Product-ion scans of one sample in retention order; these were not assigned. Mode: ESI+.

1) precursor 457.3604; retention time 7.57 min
135.1197; 0.005
189.1678; 0.007
204.1442; 0.005
207.1792; 0.017
229.1656; 0.018
233.1605; 0.009
275.1180; 0.006
399.3176; 0.030
400.3204; 0.009
437.3527; 0.007
454.3127; 0.005
455.3575; 0.029
457.3612; 1.000

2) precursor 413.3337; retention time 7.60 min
133.1015; 0.005
159.1200; 0.009
161.1380; 0.006
255.2202; 0.005
274.1874; 0.016
301.2114; 0.006
355.2943; 0.015
356.3013; 0.005
411.3117; 0.019
411.3725; 0.005
413.3330; 1.000

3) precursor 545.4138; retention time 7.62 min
177.1163; 0.007
487.3738; 0.012
503.3410; 0.007
543.4017; 0.024
545.4159; 1.000

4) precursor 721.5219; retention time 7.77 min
89.0613; 0.006
133.0879; 0.007
311.3020; 0.008
718.4470; 0.006
718.4943; 0.007
719.4604; 0.019
721.5225; 1.000

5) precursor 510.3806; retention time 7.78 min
81.0710; 0.031
93.0712; 0.037
95.0871; 0.048
107.0871; 0.038
109.1016; 0.059
121.1030; 0.044
135.1198; 0.052
142.0287; 1.000
147.1192; 0.103
149.1352; 0.071
161.1349; 0.083
163.1511; 0.035
175.1524; 0.053
217.1985; 0.032
243.2166; 0.031
259.2470; 0.033
369.3594; 0.221
370.3629; 0.077

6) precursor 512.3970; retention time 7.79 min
83.0865; 0.024
95.0876; 0.046
109.1036; 0.043
121.1035; 0.039
123.1183; 0.041
135.1195; 0.040
142.0285; 1.000
143.0313; 0.026
147.1196; 0.087
149.1358; 0.063
155.0119; 0.023
161.1356; 0.097
163.1501; 0.026
175.1509; 0.046
203.1831; 0.027
369.3576; 0.189
370.3627; 0.045
509.3421; 0.031

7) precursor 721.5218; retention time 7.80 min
133.0886; 0.009
308.3014; 0.007
309.2909; 0.005
311.3030; 0.006
531.3394; 0.005
718.4544; 0.011
718.4869; 0.014
719.2925; 0.005
719.4595; 0.025
719.9437; 0.007
721.5222; 1.000

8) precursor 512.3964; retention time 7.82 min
95.0867; 0.035
107.0884; 0.028
109.1024; 0.042
123.1187; 0.027
135.1187; 0.056
142.0288; 1.000
143.0331; 0.023
147.1186; 0.079
149.1354; 0.052
151.0779; 0.020
161.1359; 0.056
163.1511; 0.022
175.1510; 0.038
203.1810; 0.027
369.3583; 0.109
370.3615; 0.034
457.3665; 0.021
509.3397; 0.021

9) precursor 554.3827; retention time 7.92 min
89.0600; 0.015
131.0705; 0.011
133.0882; 0.030
165.0920; 0.011
185.9955; 0.012
279.2378; 0.013
313.2092; 0.011
327.2114; 0.013
389.2572; 0.019
411.3641; 0.013
455.3505; 0.011
505.3431; 0.016
537.4437; 0.020
551.3766; 0.067
551.8535; 0.017
552.3363; 0.015
552.3812; 0.021
554.3810; 1.000

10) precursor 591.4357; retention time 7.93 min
81.0717; 0.012
393.3582; 0.012
411.3689; 1.000
412.3724; 0.335
413.3766; 0.044
429.3799; 0.040
430.3827; 0.012
589.4388; 0.413
591.4412; 0.030

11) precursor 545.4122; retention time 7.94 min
109.1011; 0.006
147.1179; 0.006
219.0479; 0.007
337.1129; 0.011
411.3688; 0.009
447.2974; 0.006
505.3463; 0.005
542.3841; 0.010
543.3730; 0.014
545.4114; 1.000

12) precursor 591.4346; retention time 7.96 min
81.0707; 0.020
157.1032; 0.011
393.3568; 0.017
411.3690; 1.000
412.3727; 0.328
413.3759; 0.055
429.3802; 0.035
430.3831; 0.014
554.3806; 0.014
589.3248; 0.025
589.4383; 0.683
591.4420; 0.047

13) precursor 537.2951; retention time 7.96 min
120.9683; 0.016
133.0873; 0.025
142.0280; 0.034
145.0891; 0.042
155.0111; 0.017
164.0107; 0.026
422.2548; 0.021
437.2781; 0.066
438.2814; 0.021
449.2444; 0.017
508.2523; 0.041
509.2987; 0.329
510.3029; 0.109
522.2756; 0.056
523.2689; 0.016
534.3935; 0.026
535.3685; 0.023
537.2949; 1.000

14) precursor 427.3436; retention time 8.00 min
107.0897; 0.062
109.1034; 0.069
121.1027; 0.040
123.1187; 0.040
133.1033; 0.053
151.0793; 0.062
157.1030; 0.052
159.1176; 0.046
165.0938; 0.109
205.1239; 0.047
339.2230; 0.062
343.2294; 0.041
365.1980; 0.080
381.3179; 0.136
382.3295; 0.039
425.2254; 0.107
425.3169; 0.077
427.3471; 1.000

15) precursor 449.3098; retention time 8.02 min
89.0619; 0.021
119.0882; 0.023
133.0992; 0.039
147.1193; 0.024
149.0146; 0.023
151.0815; 0.024
155.0125; 0.028
161.1333; 0.024
165.0928; 0.120
166.0930; 0.028
177.0914; 0.044
243.2109; 0.031
321.2520; 0.026
413.3456; 0.046
429.3779; 0.024
431.3774; 0.025
447.3032; 0.104
449.3087; 1.000

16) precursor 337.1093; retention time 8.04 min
98.9770; 0.052
109.1024; 0.052
116.9897; 0.048
159.1179; 0.055
292.2691; 0.052
335.1874; 0.074
337.1092; 1.000

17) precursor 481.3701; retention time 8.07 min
89.0613; 0.028
105.0350; 0.028
107.0841; 0.034
165.0854; 0.028
195.1284; 0.032
383.2976; 0.061
397.3151; 0.032
443.3541; 0.036
451.3561; 0.026
453.3630; 0.028
465.3453; 0.029
478.3452; 0.197
479.3206; 0.557
481.3707; 1.000

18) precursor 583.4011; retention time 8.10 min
89.0615; 0.011
117.0925; 0.019
133.0859; 0.009
145.0869; 0.010
157.1024; 0.011
173.1230; 0.008
175.1336; 0.010
321.0767; 0.009
419.2622; 0.014
558.0256; 0.011
580.3640; 0.022
580.4097; 0.017
580.8674; 0.017
581.3027; 0.011
581.3757; 0.036
581.4420; 0.016
581.8633; 0.014
583.4011; 1.000

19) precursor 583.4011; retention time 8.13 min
117.0915; 0.012
133.0846; 0.006
145.0877; 0.012
175.1342; 0.007
305.1669; 0.008
313.2033; 0.007
371.2426; 0.007
389.2573; 0.011
419.2526; 0.018
447.2970; 0.011
505.3374; 0.007
558.0201; 0.010
567.3822; 0.006
580.3791; 0.020
580.8608; 0.018
581.3112; 0.014
581.3695; 0.032
583.4005; 1.000

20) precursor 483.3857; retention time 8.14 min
281.1695; 0.015
353.2542; 0.016
383.2993; 0.035
451.3584; 0.027
453.3741; 0.049
464.3912; 0.017
465.3651; 0.015
480.3253; 0.023
481.2607; 0.029
481.3698; 0.357
483.3864; 1.000

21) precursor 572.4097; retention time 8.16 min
117.0919; 0.122
123.1187; 0.094
133.0867; 0.067
164.0117; 0.052
175.1369; 0.059
261.1132; 0.069
313.2074; 0.084
368.3646; 0.057
389.2607; 0.063
447.2965; 0.108
505.3507; 0.082
540.3633; 0.052
569.3674; 1.000
569.8673; 0.541
570.3118; 0.063
570.3747; 0.285
570.4157; 0.202
570.8818; 0.053

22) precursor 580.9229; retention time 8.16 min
89.0605; 0.201
117.0916; 0.124
133.0862; 0.153
162.9832; 0.113
180.9921; 0.426
185.9916; 0.148
235.0025; 0.406
244.9883; 0.172
262.9984; 1.000
264.0037; 0.149
319.0633; 0.107
333.1937; 0.103
535.2986; 0.098
577.8817; 0.115
578.3714; 0.190
578.4222; 0.149
579.3176; 0.120
579.3871; 0.266

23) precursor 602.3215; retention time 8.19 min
164.0101; 0.064
177.0302; 0.073
179.0699; 0.324
259.0367; 0.472
315.1008; 1.000
316.1034; 0.146
443.1876; 0.103
471.1803; 0.264
472.1840; 0.055
499.2490; 0.288
500.2528; 0.072
501.2653; 0.137
527.2455; 0.453
528.2474; 0.098
545.2557; 0.435
546.2563; 0.104
599.4222; 0.070
602.3220; 0.731

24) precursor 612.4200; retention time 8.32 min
117.0922; 0.015
133.0877; 0.009
233.1750; 0.009
279.2302; 0.008
317.1769; 0.012
331.2134; 0.007
337.1031; 0.007
339.2912; 0.007
345.2450; 0.007
389.2549; 0.018
447.2979; 0.008
609.3169; 0.011
609.4150; 0.053
609.9238; 0.013
610.3782; 0.008
610.4252; 0.015
610.8698; 0.007
612.4199; 1.000

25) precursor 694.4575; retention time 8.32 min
89.0589; 0.019
133.0869; 0.013
144.0809; 0.026
166.0891; 0.014
177.1161; 0.021
337.1092; 0.020
377.2226; 0.022
657.4296; 0.019
691.3684; 0.018
691.4323; 0.065
691.5056; 0.174
692.4600; 0.201
692.5028; 0.115
692.9550; 0.128
694.4549; 1.000

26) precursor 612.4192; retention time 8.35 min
117.0909; 0.012
133.0874; 0.008
157.1072; 0.008
175.1335; 0.011
186.1256; 0.008
315.0992; 0.009
331.2151; 0.012
389.2555; 0.008
447.2974; 0.008
505.3391; 0.007
563.3796; 0.009
609.3205; 0.016
609.4097; 0.042
609.9100; 0.018
610.3155; 0.008
610.4216; 0.019
610.8618; 0.006
612.4202; 1.000

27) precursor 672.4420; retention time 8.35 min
89.0604; 0.033
133.0863; 0.053
144.0762; 0.059
148.0066; 0.026
166.0890; 0.042
177.1118; 0.028
188.1034; 0.030
283.2653; 0.057
333.1931; 0.023
359.2205; 0.030
535.3437; 0.026
668.9336; 0.027
669.4193; 0.074
669.4592; 0.085
669.7908; 0.024
670.4340; 0.120
670.9357; 0.053
672.4425; 1.000

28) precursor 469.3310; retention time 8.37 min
187.0378; 1.000
188.0415; 0.114
205.0475; 0.044
305.2812; 0.018
449.3401; 0.020
466.3342; 0.016
466.5396; 0.015
467.3517; 0.072
467.5406; 0.013
469.3330; 0.232

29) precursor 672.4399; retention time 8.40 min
133.0844; 0.045
144.0790; 0.037
166.0919; 0.049
177.1155; 0.037
277.2195; 0.030
359.2172; 0.048
365.1411; 0.029
535.3289; 0.041
614.3815; 0.030
615.3939; 0.032
669.3651; 0.076
669.4464; 0.180
669.7654; 0.060
669.9130; 0.048
670.4337; 0.290
672.4423; 1.000

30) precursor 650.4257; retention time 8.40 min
133.0848; 0.036
166.0906; 0.036
177.1152; 0.037
337.1070; 0.522
338.1085; 0.080
389.1214; 0.029
519.2617; 0.086
584.3839; 0.023
612.4181; 0.079
612.9199; 0.055
613.4188; 0.048
647.3671; 0.026
647.4227; 0.101
647.4722; 0.247
647.9160; 0.023
648.4282; 0.259
648.7687; 0.022
650.4278; 1.000

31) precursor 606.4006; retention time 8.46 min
115.0779; 0.025
120.9661; 0.026
133.0851; 0.039
144.0767; 0.028
164.0089; 0.102
261.1110; 0.026
309.2768; 0.047
333.1991; 0.030
339.2878; 0.037
389.2556; 0.039
447.3029; 0.038
519.3065; 0.025
541.2875; 0.039
603.4266; 0.164
603.8871; 0.028
604.3845; 0.118
604.9005; 0.050
606.4003; 1.000

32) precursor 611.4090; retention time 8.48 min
115.0741; 0.023
133.0883; 0.019
173.1178; 0.021
309.2767; 0.064
317.1732; 0.022
327.2249; 0.036
328.2292; 0.018
339.2870; 0.017
541.2917; 0.023
590.3864; 0.016
608.1411; 0.017
608.4001; 0.079
608.9000; 0.028
609.3338; 0.042
609.4114; 0.100
609.8365; 0.018
609.8975; 0.017
611.4096; 1.000

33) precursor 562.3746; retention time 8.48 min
120.9667; 0.116
133.0863; 0.046
145.0868; 0.026
164.0067; 0.077
177.1163; 0.037
207.1365; 0.027
281.1698; 0.026
309.2095; 0.042
311.2222; 0.038
411.3665; 0.056
519.3113; 0.050
559.1308; 0.030
559.4065; 0.188
560.1201; 0.028
560.2845; 0.028
560.3833; 0.104
560.8631; 0.055
562.3724; 1.000

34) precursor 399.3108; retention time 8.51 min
137.0607; 0.201
191.1089; 0.053
339.2169; 0.067
397.3055; 0.076
399.3094; 1.000

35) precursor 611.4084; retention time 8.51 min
89.0592; 0.021
115.0756; 0.026
133.0948; 0.018
145.1025; 0.022
161.1305; 0.023
166.0900; 0.022
173.1208; 0.023
261.2254; 0.018
309.2795; 0.087
310.2791; 0.019
317.1742; 0.028
327.2264; 0.059
607.8728; 0.022
608.4041; 0.077
608.8998; 0.019
609.3278; 0.034
609.4096; 0.088
611.4080; 1.000

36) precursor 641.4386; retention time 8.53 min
99.0806; 0.009
117.0910; 0.022
144.0773; 0.007
175.1309; 0.011
255.1541; 0.006
305.1574; 0.021
337.1059; 0.008
505.3461; 0.006
563.3828; 0.009
621.4156; 0.008
621.4584; 0.007
638.4072; 0.021
638.8954; 0.008
639.3350; 0.008
639.4484; 0.043
639.8861; 0.008
639.9156; 0.010
641.4398; 1.000

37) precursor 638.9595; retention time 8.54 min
117.0914; 0.649
157.1222; 0.273
175.1343; 0.236
186.1304; 0.221
233.1753; 0.230
305.1559; 0.529
313.1955; 0.270
331.2039; 0.233
389.2547; 0.316
447.2983; 0.348
621.4152; 0.284
635.4170; 1.000
635.4860; 0.764
636.4262; 0.687
636.4918; 0.678
637.4448; 0.922

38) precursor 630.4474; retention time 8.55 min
117.0889; 0.153
133.0873; 0.100
175.1358; 0.109
255.1599; 0.050
313.1934; 0.092
327.2314; 0.110
331.2166; 0.067
333.1706; 0.073
389.2549; 0.098
447.2911; 0.090
505.3335; 0.111
545.3777; 0.057
621.4139; 0.063
626.9119; 0.067
627.4055; 1.000
627.9038; 0.527
628.4117; 0.340
628.9094; 0.161

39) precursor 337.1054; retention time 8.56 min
96.0881; 0.054
142.1222; 0.051
154.1255; 0.064
334.3116; 0.102
335.1778; 0.162
335.3150; 0.102
337.1050; 1.000

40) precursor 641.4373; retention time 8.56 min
117.0893; 0.016
175.1329; 0.009
255.1595; 0.007
305.1577; 0.013
389.2510; 0.010
390.2581; 0.005
447.2928; 0.012
505.3347; 0.010
621.4308; 0.007
638.3985; 0.023
638.5059; 0.006
638.9031; 0.012
639.4210; 0.019
639.5132; 0.006
639.9240; 0.006
641.4375; 1.000

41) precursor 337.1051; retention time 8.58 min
95.0836; 0.047
109.1003; 0.042
334.3116; 0.160
335.1872; 0.120
335.3182; 0.173
337.1045; 1.000

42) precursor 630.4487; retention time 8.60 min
81.0310; 0.058
117.0902; 0.238
175.1302; 0.130
177.1115; 0.051
233.1708; 0.052
255.1529; 0.048
313.2007; 0.134
331.2164; 0.067
389.2478; 0.119
447.2927; 0.128
505.3341; 0.088
506.3378; 0.068
563.3800; 0.080
621.4216; 0.065
627.4042; 1.000
627.9057; 0.662
628.4068; 0.355
628.9077; 0.099

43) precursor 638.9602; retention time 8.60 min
117.0894; 0.525
175.1339; 0.521
233.1747; 0.312
305.1585; 0.249
331.2084; 0.364
389.2460; 0.614
447.2991; 0.380
505.3450; 0.418
563.3771; 0.484
571.3979; 0.529
621.4152; 0.262
635.4128; 1.000
635.4813; 0.429
635.7444; 0.424
636.0765; 0.439
636.4161; 0.693
637.3636; 0.380
637.4232; 0.751

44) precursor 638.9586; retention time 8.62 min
117.0885; 0.397
157.1221; 0.345
175.1335; 0.519
233.1729; 0.399
313.1953; 0.360
331.2080; 0.343
389.2517; 0.360
447.2934; 0.267
505.3379; 0.484
563.3826; 0.302
571.3962; 0.497
635.4060; 1.000
635.4868; 0.516
635.7350; 0.390
636.4162; 0.664
636.4838; 0.460
637.4001; 0.660
637.4507; 0.812

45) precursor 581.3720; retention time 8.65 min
81.0696; 0.053
133.1019; 0.084
147.1130; 0.060
159.1043; 0.116
406.2191; 0.056
578.4092; 0.086
579.3456; 0.088
579.4094; 0.145
581.3703; 1.000

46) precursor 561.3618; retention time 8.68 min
133.0888; 0.051
233.1137; 0.061
240.9227; 0.050
281.1715; 0.057
349.2694; 0.095
384.2021; 0.052
423.3412; 0.079
558.3572; 0.063
558.3931; 0.075
558.4231; 0.101
558.4782; 0.056
559.3981; 0.255
559.4970; 0.079
561.3657; 1.000

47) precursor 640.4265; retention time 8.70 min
115.0747; 0.027
117.0879; 0.021
177.1118; 0.025
305.1606; 0.017
337.1058; 0.021
390.8543; 0.016
571.3968; 0.054
572.3957; 0.014
593.3768; 0.018
637.3394; 0.020
637.4066; 0.059
637.4434; 0.060
637.4976; 0.048
638.4107; 0.041
638.4503; 0.034
638.5131; 0.019
638.9175; 0.014
640.4264; 1.000

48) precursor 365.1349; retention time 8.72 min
90.9755; 0.102
145.1004; 0.165
147.1179; 0.057
158.9644; 0.135
159.1169; 0.068
226.9500; 0.050
300.8907; 0.069
365.1349; 1.000

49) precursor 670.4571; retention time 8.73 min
109.0963; 0.011
117.0910; 0.019
135.1161; 0.012
144.0741; 0.013
161.1368; 0.012
188.1016; 0.010
313.1983; 0.015
365.1411; 0.009
627.0613; 0.011
667.0853; 0.022
667.4190; 0.034
667.5045; 0.029
668.0787; 0.014
668.4509; 0.029
668.5120; 0.024
668.7545; 0.040
668.9255; 0.016
670.4556; 1.000

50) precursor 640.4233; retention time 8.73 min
115.0746; 0.026
133.0835; 0.032
305.1522; 0.031
337.1049; 0.019
353.1395; 0.024
445.2876; 0.018
571.3957; 0.063
572.3976; 0.020
611.3364; 0.020
637.1769; 0.034
637.3018; 0.019
637.4033; 0.093
637.4933; 0.039
637.7317; 0.062
638.0599; 0.026
638.4410; 0.063
638.7216; 0.018
640.4269; 1.000

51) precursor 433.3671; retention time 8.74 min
90.9764; 0.154
123.0782; 0.069
149.1334; 0.035
151.0741; 1.000
152.0775; 0.129
158.9629; 0.134
177.0916; 0.046
191.1045; 0.181
413.3735; 0.077

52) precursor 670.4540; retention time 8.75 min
99.0791; 0.007
117.0896; 0.019
175.1321; 0.012
233.1729; 0.011
313.1938; 0.007
337.1048; 0.014
389.2503; 0.014
447.2903; 0.017
505.3354; 0.007
526.5056; 0.006
667.4207; 0.030
667.5102; 0.024
667.9036; 0.010
668.3724; 0.006
668.4451; 0.017
668.5221; 0.010
668.7446; 0.019
670.4548; 1.000

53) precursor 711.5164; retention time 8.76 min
147.1123; 0.013
337.2326; 0.252
338.2354; 0.046
365.1364; 0.037
366.1378; 0.021
399.2067; 0.017
414.2971; 0.014
642.4067; 0.013
696.5966; 0.037
707.9641; 0.028
708.1125; 0.014
708.4058; 0.026
708.4719; 0.058
708.7964; 0.018
708.9626; 0.024
709.1295; 0.029
709.5031; 0.129
711.5173; 1.000

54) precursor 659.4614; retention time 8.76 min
117.0906; 0.168
175.1315; 0.058
305.1596; 0.118
313.1988; 0.054
331.2096; 0.061
337.1026; 0.049
389.2534; 0.087
447.2947; 0.059
505.3349; 0.091
641.4000; 0.088
656.0749; 0.301
656.3676; 0.145
656.4170; 1.000
656.7444; 0.208
656.9243; 0.364
657.0743; 0.106
657.4683; 0.303
657.9216; 0.113

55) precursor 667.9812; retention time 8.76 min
117.0910; 0.141
133.0793; 0.045
175.1294; 0.117
186.1242; 0.052
279.2320; 0.048
312.2833; 0.057
337.1010; 0.051
389.2463; 0.068
505.3394; 0.050
506.4973; 0.043
524.5005; 1.000
525.5059; 0.300
563.3771; 0.055
642.0729; 0.055
642.4040; 0.054
665.4246; 0.113
665.4874; 0.101
666.4202; 0.070

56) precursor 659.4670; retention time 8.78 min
117.0902; 0.206
157.1036; 0.104
157.1205; 0.101
175.1334; 0.133
331.2094; 0.109
389.2482; 0.132
447.2911; 0.182
505.3287; 0.104
621.4066; 0.081
655.8497; 0.104
656.3634; 0.152
656.4214; 1.000
656.7392; 0.112
656.9241; 0.644
657.3647; 0.164
657.4248; 0.339
657.4820; 0.421
657.9245; 0.140

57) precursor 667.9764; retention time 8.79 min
117.0912; 0.057
175.1328; 0.067
233.1727; 0.044
294.2742; 0.028
312.2910; 0.102
331.2073; 0.031
389.2507; 0.038
447.2902; 0.052
505.3301; 0.043
506.4886; 0.065
524.5031; 1.000
525.5054; 0.428
526.5020; 0.036
563.3815; 0.033
621.4200; 0.049
665.4266; 0.071
665.4895; 0.102
666.4212; 0.050

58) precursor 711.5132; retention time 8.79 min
337.2353; 0.209
338.2369; 0.042
357.2802; 0.012
365.1364; 0.015
414.2983; 0.038
568.5301; 0.011
641.4114; 0.015
670.4630; 0.011
696.5836; 0.021
707.9672; 0.046
708.1080; 0.015
708.4611; 0.079
708.6335; 0.012
708.7869; 0.029
709.1280; 0.038
709.3956; 0.012
709.4959; 0.109
711.5154; 1.000

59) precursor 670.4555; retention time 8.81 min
117.0912; 0.011
157.1033; 0.005
175.1317; 0.008
233.1743; 0.006
331.2095; 0.007
389.2493; 0.011
447.2913; 0.011
505.3375; 0.012
563.3718; 0.011
621.4180; 0.005
667.3749; 0.006
667.4218; 0.014
667.5136; 0.011
668.4144; 0.005
668.7496; 0.006
670.4560; 1.000

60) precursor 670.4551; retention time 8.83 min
117.0902; 0.015
175.1314; 0.012
233.1758; 0.007
251.1002; 0.008
313.1962; 0.006
331.2063; 0.006
389.2480; 0.013
407.1989; 0.010
447.2882; 0.013
505.3314; 0.009
525.5080; 0.006
526.5074; 0.010
563.3726; 0.006
621.4148; 0.007
667.4589; 0.009
667.9379; 0.005
668.4409; 0.007
670.4553; 1.000

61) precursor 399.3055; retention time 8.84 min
397.3269; 0.341
399.3076; 1.000

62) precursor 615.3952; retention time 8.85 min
175.1318; 0.057
261.1306; 0.146
317.1753; 0.047
335.2244; 0.053
337.2323; 0.052
338.1762; 0.046
425.3399; 0.115
568.3610; 0.049
593.3678; 0.074
595.4142; 0.045
599.4679; 0.047
612.3943; 1.000
612.4919; 0.059
612.7181; 0.042
612.8994; 0.679
613.4003; 0.388
613.4601; 0.329
615.3942; 0.829

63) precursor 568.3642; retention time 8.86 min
133.0852; 0.056
144.0767; 0.037
145.0865; 0.056
158.9620; 0.158
161.1303; 0.037
217.1037; 0.109
226.9505; 0.168
333.1532; 0.032
357.2726; 0.036
565.2772; 0.056
565.3308; 0.034
565.3805; 0.126
565.8749; 0.048
566.0233; 0.043
566.3840; 0.108
566.4409; 0.085
566.6915; 0.036
568.3657; 1.000

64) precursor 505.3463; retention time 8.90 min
149.1329; 0.020
249.1083; 0.030
373.2686; 0.071
460.3250; 0.019
461.3297; 0.076
463.3062; 0.029
463.3524; 0.023
481.3730; 0.028
502.3408; 0.054
503.3356; 0.107
505.3473; 1.000

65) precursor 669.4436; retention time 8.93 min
115.0733; 0.036
117.0926; 0.016
312.2878; 0.032
313.2903; 0.027
507.4899; 0.021
524.5002; 0.066
525.5052; 0.268
526.5057; 0.062
527.5181; 0.021
633.3425; 0.017
666.4175; 0.029
666.4847; 0.067
666.7462; 0.037
667.0769; 0.022
667.4235; 0.045
667.5013; 0.066
667.7468; 0.020
669.4454; 1.000

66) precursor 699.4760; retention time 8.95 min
89.0620; 0.008
117.0896; 0.016
175.1291; 0.011
233.1724; 0.011
306.2794; 0.010
389.2488; 0.013
401.2315; 0.008
447.2904; 0.009
505.3307; 0.013
563.3647; 0.009
695.7634; 0.008
696.4466; 0.020
696.9507; 0.008
697.3546; 0.011
697.4304; 0.021
697.4747; 0.027
697.9553; 0.021
699.4742; 1.000

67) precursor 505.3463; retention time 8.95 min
373.2674; 0.077
463.3496; 0.027
481.3583; 0.022
502.3348; 0.030
502.8228; 0.031
503.3370; 0.113
505.3472; 1.000

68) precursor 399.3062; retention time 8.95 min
95.0845; 0.085
105.0692; 0.049
109.1002; 0.050
123.1150; 0.055
159.1129; 0.072
171.1185; 0.045
175.1111; 0.062
177.1254; 0.040
189.1259; 0.039
383.3307; 0.095
397.3174; 0.051
399.3059; 1.000

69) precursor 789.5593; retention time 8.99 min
337.1020; 0.008
357.2780; 0.022
358.2825; 0.016
359.2807; 0.006
397.2690; 0.034
415.2807; 0.033
416.2789; 0.010
433.2823; 0.006
719.3942; 0.006
786.4879; 0.016
786.5347; 0.014
787.4338; 0.023
787.5168; 0.023
787.9363; 0.005
788.0129; 0.005
789.5600; 1.000

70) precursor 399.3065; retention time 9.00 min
329.2433; 0.049
397.3242; 0.083
399.3057; 1.000

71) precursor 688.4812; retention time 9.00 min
117.0894; 0.063
175.1331; 0.049
186.1234; 0.026
331.2062; 0.030
355.2598; 0.019
357.2741; 0.050
389.2530; 0.061
447.2896; 0.070
505.3295; 0.047
563.3746; 0.017
621.4107; 0.030
679.4517; 0.034
680.4553; 0.020
685.4388; 0.167
685.5202; 0.051
685.9421; 0.092
686.4473; 1.000
686.9485; 0.708

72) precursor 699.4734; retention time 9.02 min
117.0899; 0.013
157.1023; 0.005
175.1315; 0.008
186.1230; 0.008
331.2066; 0.008
389.2466; 0.014
447.2935; 0.014
448.2968; 0.005
505.3278; 0.012
506.3327; 0.005
563.3808; 0.007
621.4135; 0.009
664.4328; 0.007
679.4567; 0.006
696.4302; 0.008
697.3559; 0.005
697.4666; 0.009
699.4739; 1.000

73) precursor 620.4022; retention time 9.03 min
289.9422; 0.035
291.9385; 0.037
331.9511; 0.054
337.2356; 0.052
351.9570; 0.043
393.9655; 0.145
395.9635; 0.043
413.9740; 0.096
415.9688; 0.108
455.9841; 0.104
475.9898; 0.134
477.9851; 0.268
539.9999; 0.696
541.0052; 0.065
558.0128; 0.292
617.4708; 0.514
618.4734; 0.224
620.4031; 1.000

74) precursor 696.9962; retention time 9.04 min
117.0887; 0.417
175.1328; 0.347
233.1742; 0.317
313.1974; 0.220
389.2473; 0.684
447.2875; 0.740
505.3326; 0.530
563.3786; 0.427
621.4126; 0.315
637.3526; 0.214
664.4351; 0.466
664.9352; 0.431
679.4533; 0.328
693.4568; 1.000
693.5120; 0.556
694.4506; 0.823
695.4144; 0.301
695.4592; 0.718

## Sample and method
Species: Homo sapiens
MS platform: impact
Sample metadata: material: feces; method: C18 reverse phase, positive ESI, Bruker Maxis Impact; extract: methanol-water (1:1); clinical group: type 1 diabetes
Title: SEED Grants - - Fecal
Tags: GNPS, SEED Grants, Metabolomics, Fecal
